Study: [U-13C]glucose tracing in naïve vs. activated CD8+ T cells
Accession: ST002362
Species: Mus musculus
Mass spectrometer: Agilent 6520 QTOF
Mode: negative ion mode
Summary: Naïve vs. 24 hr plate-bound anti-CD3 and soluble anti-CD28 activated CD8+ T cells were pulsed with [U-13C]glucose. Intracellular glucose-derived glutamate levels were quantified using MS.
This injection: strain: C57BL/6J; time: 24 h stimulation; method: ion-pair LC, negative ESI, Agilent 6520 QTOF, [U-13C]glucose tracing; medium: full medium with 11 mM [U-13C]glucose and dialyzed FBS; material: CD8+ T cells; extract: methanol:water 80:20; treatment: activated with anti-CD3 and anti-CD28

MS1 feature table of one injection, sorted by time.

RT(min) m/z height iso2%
2.76 531.014 1.2e3 -
2.76 453.012 1.3e3 -
2.76 365.014 1.2e3 -
2.77 359.002 1.7e3 -
2.77 393.008 1.6e3 -
2.77 313.009 1.3e3 -
2.77 274.999 1.3e3 -
2.77 244.994 3.0e3 -
2.77 487.017 1.3e3 -
2.77 423.009 1.7e3 -
2.77 273.016 1.5e3 -
2.78 337.008 1.6e3 -
2.78 369.007 1.4e3 -
2.78 415.013 1.4e3 -
2.78 257.002 1.3e3 -
2.78 327.001 1.5e3 -
2.78 387.017 1.2e3 -
2.78 439.017 1.2e3 -
2.79 301.006 1.6e3 -
2.79 489.015 1.2e3 -
2.79 311.004 1.2e3 -
2.79 517.023 1.2e3 -
2.79 355.012 2.0e3 -
2.79 251.001 1.5e3 -
2.79 283.003 1.4e3 -
2.80 317.003 1.2e3 -
2.80 325.007 1.5e3 -
2.80 381.005 1.4e3 -
2.80 363.009 1.4e3 -
2.80 387.010 1.3e3 -
2.80 299.004 1.2e3 -
2.81 120.030 2.2e3 -
2.81 319.006 1.7e3 -
2.81 457.014 1.4e3 -
2.81 191.009 1.3e3 -
2.81 236.995 1.2e3 -
2.81 118.023 1.3e3 -
2.82 301.009 1.5e3 -
2.82 433.018 1.4e3 -
2.82 283.008 1.3e3 -
